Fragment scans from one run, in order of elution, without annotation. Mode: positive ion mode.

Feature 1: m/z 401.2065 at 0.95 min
#1 70.066	7.9
#2 88.034	8.9
#3 127.095	9.1
#4 155.082	31.5
#5 185.009	8.1
#6 249.073	11.1
#7 302.132	100.0
#8 303.147	9.4
#9 315.358	8.1
#10 318.877	9.1

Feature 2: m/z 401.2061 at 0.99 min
#1 72.081	8.3
#2 127.090	12.4
#3 155.082	19.0
#4 169.134	9.9
#5 205.077	12.0
#6 278.004	8.3
#7 292.940	8.7
#8 302.133	100.0
#9 303.149	8.7
#10 359.851	7.4

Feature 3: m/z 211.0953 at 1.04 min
#1 70.066	31.3
#2 84.963	64.3
#3 97.950	32.2
#4 140.005	40.9
#5 142.987	44.3
#6 168.070	100.0
#7 169.072	38.3
#8 172.970	54.8
#9 183.091	58.2
#10 196.064	65.2

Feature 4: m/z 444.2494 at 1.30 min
#1 140.070	20.8
#2 169.141	15.0
#3 184.106	18.2
#4 185.105	13.6
#5 202.113	19.7
#6 212.102	26.0
#7 213.083	37.6
#8 215.139	100.0
#9 230.113	44.2
#10 392.948	13.0

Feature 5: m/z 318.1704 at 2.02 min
#1 70.067	21.7
#2 120.082	18.0
#3 147.116	12.9
#4 153.103	17.7
#5 181.098	12.1
#6 227.117	53.9
#7 228.119	10.6
#8 244.169	33.4
#9 300.171	100.0
#10 301.167	14.8

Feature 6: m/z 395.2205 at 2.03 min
#1 70.068	32.9
#2 110.072	64.5
#3 155.093	100.0
#4 181.100	19.8
#5 217.120	46.0
#6 235.120	16.9
#7 245.112	24.4
#8 249.101	25.2
#9 266.128	95.0
#10 267.127	33.7

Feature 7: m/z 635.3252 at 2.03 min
#1 181.096	24.0
#2 217.134	16.8
#3 244.165	100.0
#4 245.105	38.3
#5 310.151	23.2
#6 328.168	41.1
#7 391.230	27.1
#8 392.170	42.8
#9 571.322	31.9
#10 635.319	19.9

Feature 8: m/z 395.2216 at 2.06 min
#1 70.065	20.1
#2 110.072	68.2
#3 155.092	100.0
#4 176.084	16.9
#5 217.118	51.6
#6 221.105	15.9
#7 245.113	15.9
#8 249.098	42.0
#9 266.125	95.7
#10 363.174	27.8

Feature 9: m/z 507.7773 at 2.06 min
#1 217.119	100.0
#2 246.123	25.5
#3 266.121	26.8
#4 295.151	24.8
#5 314.174	77.2
#6 315.167	27.7
#7 328.183	31.4
#8 363.176	31.9
#9 473.224	36.6
#10 474.209	48.9

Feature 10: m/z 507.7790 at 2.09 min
#1 110.073	28.4
#2 191.081	21.6
#3 217.118	100.0
#4 218.120	20.9
#5 266.126	31.6
#6 314.171	77.2
#7 345.167	20.9
#8 346.153	23.7
#9 363.178	38.6
#10 474.210	22.4

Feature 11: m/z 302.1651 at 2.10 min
#1 70.068	30.8
#2 84.048	33.2
#3 136.076	97.6
#4 147.083	25.7
#5 169.134	64.9
#6 197.129	42.6
#7 227.103	43.5
#8 233.128	100.0
#9 244.126	36.9
#10 261.120	37.5

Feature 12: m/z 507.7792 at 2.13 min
#1 110.073	23.5
#2 217.118	100.0
#3 266.125	34.4
#4 314.170	87.6
#5 315.173	17.8
#6 345.162	27.2
#7 346.152	30.4
#8 363.177	43.8
#9 473.221	19.3
#10 474.210	34.7

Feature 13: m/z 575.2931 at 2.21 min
#1 217.131	58.5
#2 226.124	20.8
#3 244.129	25.0
#4 245.130	47.6
#5 331.160	74.7
#6 350.211	18.8
#7 428.216	100.0
#8 429.216	26.6
#9 447.254	44.1
#10 530.293	33.3

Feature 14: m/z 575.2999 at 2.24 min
#1 120.084	29.8
#2 217.131	41.1
#3 218.138	14.9
#4 226.119	17.3
#5 234.108	11.4
#6 245.131	24.0
#7 323.170	12.2
#8 331.162	52.4
#9 428.212	100.0
#10 575.304	11.5

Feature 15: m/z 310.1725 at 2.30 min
#1 70.065	42.2
#2 84.081	23.3
#3 104.052	21.1
#4 130.085	19.1
#5 147.114	31.0
#6 217.135	82.9
#7 226.152	38.7
#8 244.165	100.0
#9 245.164	19.6
#10 300.168	15.4

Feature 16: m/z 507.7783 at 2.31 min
#1 70.067	31.0
#2 191.083	29.1
#3 217.120	100.0
#4 266.126	41.7
#5 314.172	57.8
#6 328.169	23.3
#7 346.152	22.6
#8 363.178	36.8
#9 473.230	37.3
#10 474.211	40.8

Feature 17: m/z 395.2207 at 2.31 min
#1 70.065	17.0
#2 110.074	40.8
#3 155.095	45.8
#4 183.145	13.7
#5 211.140	16.2
#6 217.121	43.8
#7 218.120	20.4
#8 225.133	32.7
#9 249.093	16.2
#10 266.124	100.0

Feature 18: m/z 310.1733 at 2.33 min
#1 70.068	18.2
#2 84.083	16.1
#3 104.054	16.6
#4 120.084	30.5
#5 130.087	26.9
#6 147.116	34.7
#7 217.138	29.3
#8 226.153	16.9
#9 244.166	100.0
#10 300.171	13.5

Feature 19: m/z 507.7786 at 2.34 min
#1 181.098	35.1
#2 217.121	100.0
#3 266.122	41.6
#4 314.169	83.8
#5 328.169	48.1
#6 363.177	39.5
#7 392.165	30.4
#8 473.231	34.5
#9 474.216	59.0
#10 491.237	49.4

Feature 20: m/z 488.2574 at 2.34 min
#1 120.082	44.4
#2 147.080	37.8
#3 183.147	37.5
#4 211.142	97.8
#5 217.137	51.4
#6 233.128	71.7
#7 244.129	92.7
#8 245.127	42.2
#9 261.126	39.0
#10 341.183	100.0

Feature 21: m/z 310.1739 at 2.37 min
#1 70.068	21.9
#2 84.083	14.7
#3 120.082	27.3
#4 129.105	11.4
#5 130.088	12.8
#6 147.115	23.9
#7 217.136	36.9
#8 226.153	15.9
#9 244.166	100.0
#10 300.170	11.3

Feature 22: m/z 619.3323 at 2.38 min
#1 104.053	15.3
#2 129.100	10.9
#3 226.160	14.3
#4 229.103	15.1
#5 244.166	100.0
#6 245.164	18.8
#7 376.164	32.4
#8 391.233	20.9
#9 488.297	18.2
#10 619.333	21.4

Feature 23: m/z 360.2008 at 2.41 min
#1 70.068	23.0
#2 86.097	20.7
#3 120.083	20.4
#4 166.088	18.4
#5 212.086	21.7
#6 217.132	36.2
#7 229.154	100.0
#8 230.075	17.1
#9 263.136	19.4
#10 337.162	17.1

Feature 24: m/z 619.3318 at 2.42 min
#1 104.054	15.9
#2 184.083	15.2
#3 201.107	22.6
#4 229.116	40.2
#5 243.133	18.2
#6 244.164	100.0
#7 245.158	23.6
#8 376.168	15.5
#9 393.162	17.2
#10 619.330	20.6

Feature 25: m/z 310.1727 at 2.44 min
#1 84.081	28.1
#2 104.056	22.8
#3 120.082	33.1
#4 130.088	31.5
#5 147.116	80.4
#6 153.103	28.1
#7 217.132	66.1
#8 244.164	100.0
#9 245.158	25.7
#10 300.175	23.0

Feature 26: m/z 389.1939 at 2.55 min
#1 205.085	25.7
#2 252.095	51.8
#3 264.121	26.0
#4 271.131	28.1
#5 300.140	59.0
#6 310.143	28.1
#7 345.670	100.0
#8 346.171	48.3
#9 347.160	36.8
#10 349.149	71.9

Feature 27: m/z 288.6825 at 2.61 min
#1 70.068	9.1
#2 95.064	16.9
#3 110.074	100.0
#4 116.071	22.9
#5 177.059	7.6
#6 178.134	42.8
#7 179.134	9.5
#8 223.153	78.6
#9 251.155	19.5
#10 257.134	8.5

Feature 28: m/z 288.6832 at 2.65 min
#1 70.068	14.7
#2 86.095	9.9
#3 95.061	9.2
#4 110.073	100.0
#5 116.072	8.7
#6 178.134	65.0
#7 206.134	13.8
#8 223.153	62.6
#9 224.155	9.6
#10 251.151	35.8

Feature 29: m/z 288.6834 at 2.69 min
#1 70.067	8.5
#2 95.060	9.9
#3 110.073	100.0
#4 116.072	16.3
#5 178.135	52.3
#6 179.136	10.1
#7 206.129	8.0
#8 223.158	35.9
#9 224.161	9.5
#10 251.146	31.6

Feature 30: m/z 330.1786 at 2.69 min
#1 120.082	34.2
#2 141.102	40.8
#3 152.096	23.1
#4 169.099	99.5
#5 217.132	85.2
#6 218.136	25.7
#7 245.133	28.5
#8 270.153	22.2
#9 271.164	23.4
#10 298.155	100.0

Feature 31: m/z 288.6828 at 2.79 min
#1 70.067	7.6
#2 95.063	6.9
#3 110.074	100.0
#4 116.069	12.4
#5 155.090	12.1
#6 178.136	34.0
#7 198.090	7.2
#8 223.155	39.1
#9 224.156	7.4
#10 251.156	10.2

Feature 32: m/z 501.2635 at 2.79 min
#1 136.076	16.2
#2 183.150	39.2
#3 213.091	24.5
#4 217.133	18.5
#5 230.114	100.0
#6 233.134	23.4
#7 252.136	24.3
#8 261.127	21.4
#9 301.183	19.4
#10 337.224	31.8

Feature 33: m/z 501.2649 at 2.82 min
#1 155.082	37.8
#2 213.087	30.8
#3 229.095	21.8
#4 230.113	100.0
#5 231.115	16.9
#6 245.129	19.8
#7 252.133	21.8
#8 261.123	19.9
#9 301.189	18.3
#10 337.224	39.4

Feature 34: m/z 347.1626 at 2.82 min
#1 91.055	65.9
#2 136.076	100.0
#3 224.102	26.4
#4 258.110	35.8
#5 263.121	31.0
#6 272.131	60.4
#7 300.139	45.8
#8 301.152	45.8
#9 310.151	64.7
#10 319.154	37.0

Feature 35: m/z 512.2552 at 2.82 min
#1 70.067	41.0
#2 119.051	25.6
#3 136.077	84.1
#4 217.135	100.0
#5 226.109	27.1
#6 230.115	25.1
#7 233.128	27.9
#8 261.121	26.6
#9 359.204	29.0
#10 394.197	26.6

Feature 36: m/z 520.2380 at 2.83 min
#1 310.149	19.5
#2 372.678	16.7
#3 391.683	69.2
#4 392.179	25.9
#5 394.195	41.9
#6 394.699	15.5
#7 430.186	24.6
#8 475.724	100.0
#9 476.226	60.1
#10 511.720	25.0

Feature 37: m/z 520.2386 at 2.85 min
#1 136.081	22.1
#2 272.136	23.1
#3 391.679	44.5
#4 392.190	28.1
#5 394.201	22.1
#6 394.691	23.1
#7 395.191	23.9
#8 430.186	22.6
#9 475.723	100.0
#10 476.228	46.0

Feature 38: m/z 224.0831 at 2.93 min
#1 146.066	5.3
#2 152.052	4.9
#3 153.047	15.9
#4 170.057	5.3
#5 176.978	4.9
#6 179.060	100.0
#7 180.063	6.3
#8 207.053	26.4
#9 208.056	7.8
#10 210.941	4.7

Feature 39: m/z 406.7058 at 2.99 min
#1 116.072	14.8
#2 119.047	22.6
#3 136.075	100.0
#4 195.076	20.6
#5 197.050	14.4
#6 213.083	14.0
#7 217.135	35.4
#8 229.150	20.2
#9 276.094	15.6
#10 292.118	30.0

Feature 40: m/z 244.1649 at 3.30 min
#1 159.068	58.1
#2 168.084	17.9
#3 169.069	9.8
#4 172.081	10.7
#5 183.067	9.5
#6 184.068	17.6
#7 186.091	11.6
#8 197.077	10.7
#9 220.063	10.4
#10 244.166	100.0

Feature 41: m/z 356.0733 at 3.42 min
#1 179.058	64.8
#2 207.055	100.0
#3 208.059	22.6
#4 219.023	24.5
#5 225.066	36.5
#6 237.035	44.4
#7 253.044	40.1
#8 255.054	18.3
#9 262.047	26.9
#10 273.053	67.5

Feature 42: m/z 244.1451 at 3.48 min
#1 146.062	10.9
#2 158.056	10.9
#3 159.068	100.0
#4 172.076	27.6
#5 173.081	14.9
#6 184.077	14.4
#7 198.085	11.5
#8 212.106	13.5
#9 216.100	9.2
#10 242.154	13.1

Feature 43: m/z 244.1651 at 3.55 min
#1 158.057	12.8
#2 159.069	100.0
#3 160.071	16.0
#4 162.057	12.5
#5 172.074	49.9
#6 177.077	13.9
#7 184.075	39.5
#8 203.928	12.2
#9 230.927	12.2
#10 242.153	21.1

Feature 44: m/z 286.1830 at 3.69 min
#1 158.057	56.7
#2 172.073	38.8
#3 175.065	76.9
#4 184.074	86.5
#5 186.055	38.1
#6 198.095	100.0
#7 206.896	32.8
#8 226.117	47.0
#9 268.158	50.7
#10 270.181	44.0

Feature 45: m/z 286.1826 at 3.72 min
#1 158.061	24.1
#2 159.069	100.0
#3 172.080	53.2
#4 173.080	27.3
#5 174.052	39.6
#6 184.076	84.1
#7 198.089	40.9
#8 254.158	19.1
#9 268.173	28.2
#10 270.185	50.9

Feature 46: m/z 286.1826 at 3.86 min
#1 159.068	42.0
#2 162.052	8.4
#3 174.055	8.5
#4 175.062	14.2
#5 183.069	14.1
#6 184.075	35.5
#7 185.080	7.9
#8 198.093	47.3
#9 270.188	14.3
#10 286.182	100.0

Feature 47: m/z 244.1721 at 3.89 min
#1 159.069	60.9
#2 160.076	4.3
#3 172.076	17.3
#4 173.082	8.3
#5 175.064	6.5
#6 184.076	19.8
#7 185.082	10.8
#8 239.933	3.2
#9 242.156	17.7
#10 244.170	100.0

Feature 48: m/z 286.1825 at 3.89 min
#1 158.061	18.1
#2 159.070	37.1
#3 160.075	19.1
#4 162.059	23.1
#5 175.059	23.3
#6 184.074	52.7
#7 186.086	27.1
#8 198.090	59.5
#9 270.188	18.3
#10 286.180	100.0

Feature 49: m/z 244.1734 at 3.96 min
#1 130.064	1.1
#2 158.064	1.2
#3 159.069	34.9
#4 160.075	6.0
#5 172.076	14.5
#6 173.082	3.2
#7 184.080	1.8
#8 186.088	1.4
#9 242.153	1.3
#10 244.169	100.0

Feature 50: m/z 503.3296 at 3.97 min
#1 244.167	100.0
#2 245.176	16.2
#3 246.174	8.6
#4 260.162	45.8
#5 261.166	19.6
#6 311.870	8.1
#7 360.854	12.0
#8 369.870	8.9
#9 409.235	10.7
#10 495.267	9.4

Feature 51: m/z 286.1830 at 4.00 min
#1 158.060	35.7
#2 159.069	98.3
#3 162.056	55.6
#4 172.075	53.8
#5 175.063	39.7
#6 183.068	18.6
#7 184.076	100.0
#8 186.057	22.3
#9 198.092	95.3
#10 212.105	30.0

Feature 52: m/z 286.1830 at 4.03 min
#1 158.059	18.8
#2 159.067	54.4
#3 162.054	18.3
#4 172.077	23.1
#5 175.061	11.9
#6 183.071	17.4
#7 184.076	34.4
#8 185.081	8.3
#9 198.090	43.9
#10 286.180	100.0

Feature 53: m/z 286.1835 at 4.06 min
#1 158.059	25.3
#2 159.068	96.0
#3 162.053	25.6
#4 172.075	53.6
#5 175.063	38.2
#6 183.066	27.8
#7 184.077	63.2
#8 185.083	26.8
#9 198.092	100.0
#10 199.093	31.2

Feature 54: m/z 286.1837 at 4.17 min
#1 158.059	21.9
#2 159.069	57.5
#3 162.058	14.1
#4 172.077	19.4
#5 175.061	14.1
#6 183.068	16.7
#7 184.075	42.7
#8 185.082	11.0
#9 198.092	39.3
#10 286.180	100.0

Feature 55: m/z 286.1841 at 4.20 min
#1 158.061	14.4
#2 159.069	48.1
#3 162.055	14.7
#4 172.076	21.3
#5 175.063	11.3
#6 183.069	15.0
#7 184.076	52.5
#8 198.092	65.9
#9 199.098	10.7
#10 286.181	100.0

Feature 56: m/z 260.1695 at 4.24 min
#1 146.061	4.9
#2 147.068	8.0
#3 159.069	1.8
#4 175.064	44.0
#5 176.067	5.3
#6 186.058	1.2
#7 188.071	6.8
#8 189.078	1.9
#9 260.167	100.0

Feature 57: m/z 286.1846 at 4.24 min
#1 158.060	10.7
#2 159.069	46.8
#3 162.056	12.8
#4 172.076	13.2
#5 183.069	13.2
#6 184.076	35.9
#7 185.082	16.1
#8 198.092	52.3
#9 199.097	10.3
#10 286.181	100.0

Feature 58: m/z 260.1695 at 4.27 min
#1 133.051	1.0
#2 146.061	5.0
#3 147.069	9.4
#4 159.067	1.6
#5 175.064	48.2
#6 176.067	4.7
#7 188.072	7.7
#8 189.075	1.9
#9 260.167	100.0

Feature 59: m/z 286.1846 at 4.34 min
#1 158.060	22.8
#2 159.068	100.0
#3 162.054	25.8
#4 172.075	43.1
#5 175.062	17.4
#6 183.067	15.8
#7 184.075	44.8
#8 186.088	27.7
#9 198.092	50.0
#10 199.096	15.3

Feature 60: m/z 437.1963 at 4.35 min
#1 166.049	10.0
#2 172.961	8.6
#3 177.934	10.9
#4 240.022	9.4
#5 245.864	7.1
#6 271.926	7.4
#7 289.013	31.3
#8 355.066	11.5
#9 421.236	8.3
#10 437.190	100.0

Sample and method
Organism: Pseudomonas aeruginosa
Mass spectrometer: microTOF LC
Preparation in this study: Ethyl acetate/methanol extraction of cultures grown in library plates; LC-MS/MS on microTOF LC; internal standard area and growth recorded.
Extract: ethyl acetate/methanol
Genotype: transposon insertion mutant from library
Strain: PA14
Project: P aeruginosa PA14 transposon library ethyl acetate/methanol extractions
